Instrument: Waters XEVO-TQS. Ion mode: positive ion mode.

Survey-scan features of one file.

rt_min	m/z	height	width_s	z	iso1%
8.30	339.240	1.1e7	36	-	-
8.30	338.856	8.2e6	20	-	-
8.30	631.775	7.9e6	21	-	-
8.32	512.435	1.1e7	55	-	-
8.32	335.206	7.6e6	23	-	-
8.32	339.560	7.5e6	12	-	-
8.32	338.792	7.2e6	9	-	-
8.34	70.219	9.4e6	23	-	-
8.34	317.085	7.9e6	20	-	-
8.35	629.854	9.0e6	25	-	-
8.35	295.314	8.8e6	7	-	-
8.35	317.213	8.0e6	15	-	-
8.35	150.656	7.9e6	10	-	-
8.37	512.243	1.1e7	26	-	-
8.37	339.432	9.9e6	29	-	-
8.37	56.961	8.6e6	6	-	-
8.37	89.240	7.9e6	7	-	-
8.39	125.296	1.2e7	55	-	-
8.39	339.304	1.1e7	34	-	-
8.39	269.381	8.8e6	12	-	-
8.40	268.548	2.0e7	64	-	-
8.40	137.400	1.7e7	72	-	-
8.40	339.176	1.3e7	30	-	-
8.40	512.499	1.1e7	16	-	-
8.40	140.090	1.1e7	14	-	-
8.40	268.933	1.1e7	44	-	-
8.40	154.115	8.4e6	7	-	-
8.40	56.897	8.1e6	9	-	-
8.42	119.148	1.4e7	71	-	-
8.42	269.253	1.2e7	33	-	-
8.42	269.125	1.2e7	39	-	-
8.42	268.997	1.2e7	35	-	-
8.42	117.547	1.1e7	32	-	-
8.42	123.119	1.0e7	9	-	-
8.42	134.838	9.3e6	6	-	-
8.42	294.930	8.8e6	9	-	-
8.42	69.642	8.7e6	13	-	-
8.42	91.033	8.4e6	5	-	-
8.44	119.212	1.4e7	60	-	-
8.44	118.892	1.4e7	76	-	-
8.44	118.764	1.3e7	45	-	-
8.44	339.048	1.2e7	41	-	-
8.44	338.920	1.0e7	24	-	-
8.44	140.218	7.6e6	8	-	-
8.45	268.612	1.7e7	72	-	-
8.45	139.962	1.1e7	18	-	-
8.45	339.112	1.0e7	35	-	-
8.45	140.026	9.9e6	13	-	-
8.45	69.771	9.4e6	28	-	-
8.45	82.644	9.0e6	26	-	-
8.45	69.322	7.9e6	10	-	-
8.47	119.020	1.5e7	77	-	-
8.47	181.011	1.2e7	35	-	-
8.47	268.869	1.0e7	32	-	-
8.47	68.682	9.8e6	13	-	-
8.47	631.775	9.6e6	8	-	-
8.47	120.749	9.2e6	11	-	-
8.47	120.685	9.2e6	6	-	-
8.47	106.276	9.0e6	8	-	-
8.49	118.956	1.6e7	61	-	-
8.49	119.276	1.3e7	59	-	-
8.49	181.139	1.3e7	64	-	-
8.49	119.340	1.2e7	35	-	-
8.49	118.700	1.2e7	48	-	-
8.49	118.636	1.0e7	25	-	-
8.49	150.721	1.0e7	25	-	-
8.49	339.496	9.6e6	30	-	-
8.49	121.326	8.6e6	8	-	-
8.49	139.834	8.4e6	12	-	-
8.51	181.395	9.8e6	21	-	-
8.51	90.969	9.1e6	10	-	-
8.51	279.562	9.1e6	27	-	-
8.51	177.297	8.7e6	9	-	-
8.52	215.399	1.2e7	24	-	-
8.52	214.823	1.2e7	25	-	-
8.52	135.223	1.1e7	42	-	-
8.52	512.563	9.0e6	8	-	-
8.54	119.084	1.5e7	81	-	-
8.54	97.310	1.5e7	227	-	-
8.54	118.828	1.4e7	68	-	-
8.54	107.172	1.2e7	40	-	-
8.54	80.594	1.0e7	12	-	-
8.54	70.091	9.9e6	25	-	-
8.54	779.536	9.8e6	42	-	-
8.54	779.472	9.1e6	10	-	-
8.54	133.365	9.0e6	8	-	-
8.54	705.656	8.6e6	9	-	-
8.56	99.551	1.4e7	5	-	-
8.56	167.307	1.3e7	35	-	-
8.56	215.335	1.2e7	35	-	-
8.56	91.033	1.2e7	11	-	-
8.56	100.448	1.1e7	22	-	-
8.56	269.189	1.1e7	46	-	-
8.56	134.774	1.1e7	36	-	-
8.56	150.656	1.1e7	12	-	-
8.56	106.148	1.0e7	10	-	-
8.56	338.984	9.7e6	29	-	-
8.56	139.898	9.1e6	8	-	-
8.56	705.592	8.4e6	31	-	-
8.57	167.179	1.3e7	41	-	-
8.57	90.841	9.9e6	10	-	-
8.59	512.243	1.1e7	9	-	-
8.59	268.805	1.1e7	39	-	-
8.59	277.769	8.5e6	8	-	-
8.61	268.741	1.3e7	43	-	-
8.61	181.267	1.3e7	60	-	-
8.61	167.371	1.1e7	29	-	-
8.61	166.794	1.1e7	22	-	-
8.61	137.464	1.1e7	38	-	-
8.61	269.317	1.0e7	31	-	-
8.62	167.243	1.3e7	34	-	-
8.62	166.987	1.3e7	34	-	-
8.62	295.058	1.1e7	6	-	-
8.62	267.524	1.0e7	15	-	-
8.62	512.115	1.0e7	46	-	-
8.62	135.287	9.4e6	24	-	-
8.62	66.824	8.2e6	10	-	-
8.64	82.644	1.0e7	24	-	-
8.64	167.435	1.0e7	11	-	-
8.64	177.169	1.0e7	25	-	-
8.64	181.780	9.6e6	8	-	-
8.64	269.381	9.5e6	6	-	-
8.64	166.666	9.3e6	11	-	-
8.64	285.325	9.1e6	11	-	-
8.66	268.676	1.4e7	51	-	-
8.66	166.923	1.2e7	29	-	-
8.66	512.499	1.1e7	12	-	-
8.66	779.408	9.5e6	42	-	-
8.66	84.821	9.4e6	6	-	-
8.66	109.350	9.4e6	31	-	-
8.66	139.001	9.3e6	16	-	-
8.67	167.051	1.3e7	39	-	-
8.67	68.618	1.2e7	56	-	-
8.67	70.027	1.1e7	32	-	-
8.67	69.771	9.8e6	6	-	-
8.67	66.953	8.6e6	10	-	-
8.69	779.600	1.2e7	11	-	-
8.69	295.186	1.1e7	7	-	-
8.71	57.154	1.4e7	36	-	-
8.72	145.213	1.4e7	82	-	-
8.72	167.115	1.2e7	44	-	-
8.72	512.307	1.2e7	49	-	-
8.72	512.371	1.1e7	57	-	-
8.72	326.946	1.1e7	5	-	-
8.72	511.987	9.4e6	20	-	-
8.74	326.818	1.0e7	9	-	-
8.74	117.547	9.2e6	7	-	-
8.74	54.976	9.1e6	17	-	-
8.76	153.282	1.7e7	54	-	-
8.76	152.834	1.4e7	72	-	-
8.76	134.967	1.2e7	32	-	-
8.76	123.183	1.2e7	39	-	-
8.76	777.999	1.0e7	45	-	-
8.76	180.819	1.0e7	40	-	-
8.76	138.681	9.4e6	8	-	-
8.77	153.218	1.5e7	70	-	-
8.77	153.154	1.4e7	77	-	-
8.77	57.025	1.1e7	21	-	-
8.77	166.859	1.0e7	31	-	-
8.77	120.749	9.9e6	13	-	-
8.77	604.437	9.4e6	5	-	-
8.77	512.051	9.1e6	45	-	-
8.79	146.622	1.3e7	42	-	-
8.79	152.706	1.3e7	58	-	-
8.79	215.207	1.3e7	90	-	-
8.79	107.044	1.2e7	22	-	-
8.79	179.154	1.2e7	50	-	-
8.79	153.410	1.1e7	12	-	-
8.79	110.631	9.7e6	13	-	-
8.79	163.080	9.4e6	17	-	-
8.81	91.097	1.2e7	13	-	-
8.82	278.538	1.2e7	71	-	-
8.82	80.594	1.2e7	26	-	-
8.82	83.284	1.1e7	41	-	-
8.82	278.153	1.0e7	9	-	-
8.82	88.920	1.0e7	28	-	-
8.84	153.026	1.5e7	78	-	-
8.84	152.962	1.5e7	75	-	-
8.84	82.772	1.4e7	64	-	-
8.84	146.686	1.3e7	52	-	-
8.84	139.321	1.2e7	7	-	-
8.84	82.708	1.1e7	42	-	-
8.84	85.141	9.7e6	10	-	-
8.86	83.156	1.4e7	75	-	-
8.86	277.705	1.2e7	62	-	-
8.86	214.887	1.2e7	44	-	-
8.86	105.123	1.1e7	30	-	-
8.86	105.187	1.1e7	7	-	-
8.86	135.287	1.0e7	8	-	-
8.86	105.059	8.7e6	11	-	-
8.87	152.770	1.4e7	56	-	-
8.87	82.900	1.4e7	44	-	-
8.87	56.833	1.2e7	35	-	-
8.87	145.277	1.2e7	58	-	-
8.87	69.258	1.2e7	65	-	-
8.87	512.179	1.2e7	46	-	-
8.87	152.642	1.2e7	40	-	-
8.87	106.020	1.1e7	16	-	-
8.87	215.335	1.0e7	5	-	-
8.87	134.710	1.0e7	7	-	-
